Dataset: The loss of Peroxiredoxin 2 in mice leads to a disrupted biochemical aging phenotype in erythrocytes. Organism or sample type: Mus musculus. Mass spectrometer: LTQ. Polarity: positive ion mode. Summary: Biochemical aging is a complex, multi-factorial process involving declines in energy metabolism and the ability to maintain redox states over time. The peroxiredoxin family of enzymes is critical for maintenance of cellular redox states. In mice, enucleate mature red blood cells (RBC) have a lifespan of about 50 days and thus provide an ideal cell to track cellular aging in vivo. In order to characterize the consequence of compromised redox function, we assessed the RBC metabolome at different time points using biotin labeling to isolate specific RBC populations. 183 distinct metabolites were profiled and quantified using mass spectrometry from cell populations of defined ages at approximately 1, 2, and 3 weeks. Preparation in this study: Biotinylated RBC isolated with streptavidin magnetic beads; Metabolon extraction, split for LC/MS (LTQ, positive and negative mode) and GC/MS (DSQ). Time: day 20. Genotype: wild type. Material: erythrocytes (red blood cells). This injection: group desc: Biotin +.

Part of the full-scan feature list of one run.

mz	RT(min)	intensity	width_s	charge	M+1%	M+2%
533.3	4.77	6.2e4	3	-	-	-
536.5	4.77	6.2e4	2	-	-	-
794.4	4.77	6.0e4	2	-	-	-
784.5	4.77	4.5e4	2	-	-	-
524.9	4.77	4.0e4	2	1	41	-
788.8	4.77	4.0e4	2	-	-	-
787.2	4.77	2.8e4	2	-	-	-
809.9	4.77	2.4e4	2	-	-	-
642.4	4.77	2.2e4	5	-	-	-
522.9	4.77	1.6e4	4	-	-	-
514.2	4.77	1.4e4	3	-	-	-
633.4	4.78	8.7e4	2	-	-	-
805.4	4.78	7.1e4	1	-	-	-
543.9	4.78	6.6e4	2	-	-	-
806.6	4.78	6.4e4	3	-	-	-
646.2	4.78	5.7e4	2	-	-	-
795.7	4.78	5.0e4	1	-	-	-
307.2	4.78	4.2e4	3	-	-	-
546.5	4.78	2.8e4	2	-	-	-
308.2	4.78	2.2e4	2	-	-	-
780.2	4.78	1.6e4	4	-	-	-
798.5	4.78	1.5e4	2	-	-	-
312.1	4.78	1.2e4	4	-	-	-
543.1	4.78	8.3e4	2	-	-	-
811.0	4.78	8.1e4	11	-	-	-
542.3	4.78	7.8e4	2	-	-	-
188.1	4.78	7.7e4	2	-	-	-
645.6	4.78	7.5e4	2	-	-	-
552.0	4.78	4.8e4	2	1	38	-
539.8	4.78	4.4e4	2	-	-	-
410.5	4.78	4.2e4	4	-	-	-
532.2	4.78	3.7e4	2	-	-	-
807.1	4.78	3.4e4	2	-	-	-
820.3	4.78	2.3e4	2	-	-	-
826.1	4.79	8.7e4	2	1	77	-
822.3	4.79	4.9e4	2	-	-	-
817.7	4.79	4.5e4	2	-	-	-
539.3	4.79	2.9e4	5	-	-	-
824.4	4.79	2.5e4	2	-	-	-
819.0	4.79	2.1e4	2	-	-	-
808.7	4.79	1.3e4	3	-	-	-
561.5	4.80	8.3e4	2	1	58	-
837.3	4.80	8.1e4	2	-	-	-
554.5	4.80	7.9e4	2	1	21	-
668.8	4.80	7.3e4	3	-	-	-
668.0	4.80	7.3e4	2	-	-	-
411.5	4.80	7.2e4	5	-	-	-
177.0	4.80	4.7e4	67	-	-	-
835.2	4.80	4.0e4	2	-	-	-
834.1	4.80	3.6e4	2	-	-	-
851.0	4.80	3.4e4	2	-	-	-
829.6	4.80	2.2e4	2	-	-	-
393.2	4.80	1.4e4	6	-	-	-
677.4	4.80	8.6e4	2	1	25	-
669.8	4.80	6.5e4	3	-	-	-
272.2	4.80	5.9e4	2	-	-	-
570.1	4.80	5.0e4	2	-	-	-
266.3	4.80	3.9e4	1	-	-	-
413.4	4.80	1.8e4	4	-	-	-
686.3	4.81	7.9e4	2	-	-	-
590.0	4.81	7.2e4	3	-	-	-
694.0	4.81	7.1e4	2	-	-	-
585.2	4.81	6.0e4	3	-	-	-
857.2	4.81	5.5e4	2	-	-	-
833.4	4.81	3.1e4	4	-	-	-
597.1	4.82	8.7e4	2	-	-	-
892.3	4.82	8.5e4	2	1	79	-
582.2	4.82	7.8e4	3	-	-	-
695.1	4.82	7.8e4	2	-	-	-
877.4	4.82	6.1e4	1	-	-	-
584.0	4.82	5.1e4	4	-	-	-
885.1	4.82	5.0e4	2	-	-	-
861.6	4.82	4.7e4	2	-	-	-
866.2	4.82	4.1e4	2	-	-	-
271.3	4.82	3.2e4	4	-	-	-
886.6	4.82	2.5e4	1	-	-	-
277.1	4.82	1.9e4	5	-	-	-
511.1	4.82	1.6e4	2	-	-	-
494.2	4.82	1.4e4	6	-	-	-
905.9	4.82	8.1e4	2	-	-	-
528.2	4.82	4.0e4	3	-	-	-
450.2	4.82	3.3e4	2	-	-	-
519.3	4.82	1.8e4	2	-	-	-
864.7	4.82	1.5e4	2	-	-	-
625.7	4.83	8.0e4	3	-	-	-
734.4	4.83	4.6e4	3	-	-	-
921.2	4.83	4.2e4	3	-	-	-
540.9	4.83	3.2e4	4	-	-	-
921.7	4.83	2.3e4	3	-	-	-
534.0	4.83	2.1e4	2	-	-	-
312.4	4.83	1.8e4	4	-	-	-
523.6	4.83	1.3e4	4	-	-	-
353.2	4.83	1.0e4	6	-	-	-
739.0	4.84	8.1e4	2	-	-	-
766.5	4.84	7.5e4	2	-	-	-
228.2	4.84	7.2e4	2	-	-	-
549.1	4.84	6.1e4	2	-	-	-
644.0	4.84	4.4e4	4	-	-	-
773.0	4.84	4.0e4	2	-	-	-
544.9	4.84	3.4e4	2	-	-	-
928.0	4.84	3.3e4	2	-	-	-
529.2	4.84	2.9e4	2	-	-	-
399.2	4.84	1.9e4	2	-	-	-
121.1	4.84	1.4e4	5	-	-	-
126.2	4.84	1.1e4	5	-	-	-
943.4	4.84	1.1e4	2	-	-	-
760.0	4.84	8.5e4	2	-	-	-
756.5	4.84	8.1e4	1	-	-	-
767.2	4.84	6.1e4	2	-	-	-
544.4	4.84	6.0e4	2	-	-	-
664.0	4.84	4.5e4	3	-	-	-
546.7	4.84	4.4e4	2	-	-	-
948.5	4.84	4.1e4	2	-	-	-
282.3	4.84	3.4e4	3	-	-	-
101.2	4.84	2.3e4	13	-	-	-
447.5	4.84	2.1e4	4	-	-	-
791.5	4.85	6.5e4	2	-	-	-
798.1	4.85	6.5e4	3	-	-	-
566.2	4.85	6.1e4	4	-	-	-
555.4	4.85	5.1e4	2	-	-	-
570.4	4.85	4.7e4	2	-	-	-
783.1	4.85	4.4e4	1	-	-	-
526.3	4.85	3.6e4	2	-	-	-
548.1	4.85	2.0e4	3	-	-	-
505.5	4.85	1.3e4	3	-	-	-
662.4	4.86	8.6e4	3	-	-	-
686.0	4.86	8.4e4	2	-	-	-
665.6	4.86	8.4e4	2	-	-	-
595.4	4.86	7.9e4	2	-	-	-
578.4	4.86	6.8e4	2	-	-	-
814.1	4.86	6.4e4	3	-	-	-
799.9	4.86	6.0e4	2	1	52	-
651.6	4.86	5.9e4	2	-	-	-
591.0	4.86	5.8e4	2	-	-	-
695.7	4.86	5.2e4	2	-	-	-
582.9	4.86	5.1e4	3	-	-	-
680.5	4.86	4.9e4	2	-	-	-
817.1	4.86	4.3e4	3	-	-	-
991.7	4.86	4.1e4	1	-	-	-
673.2	4.86	3.9e4	2	-	-	-
777.9	4.86	2.7e4	3	-	-	-
677.8	4.86	8.0e4	2	-	-	-
823.2	4.86	7.1e4	2	-	-	-
684.2	4.86	6.9e4	2	-	-	-
825.2	4.86	6.8e4	2	-	-	-
813.2	4.86	5.5e4	2	-	-	-
664.8	4.86	4.6e4	2	-	-	-
837.3	4.86	3.0e4	2	-	-	-
835.9	4.86	2.7e4	3	-	-	-
119.0	4.86	1.7e4	6	-	-	-
311.3	4.86	1.6e4	6	-	-	-
316.9	4.86	1.4e4	4	-	-	-
829.4	4.86	1.3e4	2	-	-	-
842.1	4.87	6.3e4	3	-	-	-
699.8	4.87	5.3e4	2	-	-	-
626.7	4.87	5.0e4	2	-	-	-
708.2	4.87	4.2e4	2	-	-	-
459.4	4.87	3.1e4	2	-	-	-
453.4	4.87	3.0e4	3	-	-	-
139.1	4.87	1.7e4	22	-	-	-
154.3	4.87	1.5e4	3	-	-	-
733.4	4.88	7.5e4	2	-	-	-
711.9	4.88	7.3e4	2	-	-	-
291.4	4.88	4.1e4	2	-	-	-
730.4	4.88	3.5e4	2	-	-	-
160.3	4.88	3.4e4	5	-	-	-
735.0	4.88	3.2e4	3	-	-	-
630.0	4.88	2.3e4	2	-	-	-
860.2	4.88	2.2e4	2	-	-	-
277.5	4.88	2.2e4	6	-	-	-
530.3	4.88	1.5e4	5	-	-	-
756.8	4.88	1.1e4	4	-	-	-
639.0	4.88	4.7e4	2	-	-	-
631.7	4.88	4.4e4	2	-	-	-
738.4	4.88	1.6e4	2	-	-	-
810.5	4.89	6.1e4	2	-	-	-
826.1	4.89	3.1e4	4	-	-	-
193.1	4.89	2.8e4	20	-	-	-
592.5	4.89	2.8e4	2	-	-	-
687.3	4.89	2.0e4	3	-	-	-
836.4	4.89	1.4e4	4	-	-	-
580.2	4.90	2.6e4	2	-	-	-
587.3	4.90	2.1e4	2	-	-	-
162.1	4.90	1.4e4	16	-	-	-
424.3	4.90	1.6e4	4	-	-	-
439.0	4.90	1.2e4	5	-	-	-
404.0	4.91	6.9e4	2	1	33	-
342.2	4.91	1.7e4	4	-	-	-
806.7	4.91	1.4e4	3	-	-	-
601.7	4.91	1.3e4	3	-	-	-
398.3	4.91	1.0e4	3	-	-	-
255.2	4.92	5.3e4	3	-	-	-
284.2	4.92	3.5e4	2	-	-	-
692.6	4.92	1.4e4	2	-	-	-
412.0	4.92	8.8e4	10	-	-	-
218.1	4.92	8.3e4	2	-	-	-
526.2	4.92	3.2e4	3	-	-	-
247.2	4.92	3.0e4	3	-	-	-
336.6	4.92	2.0e4	5	-	-	-
764.4	4.92	1.7e4	2	-	-	-
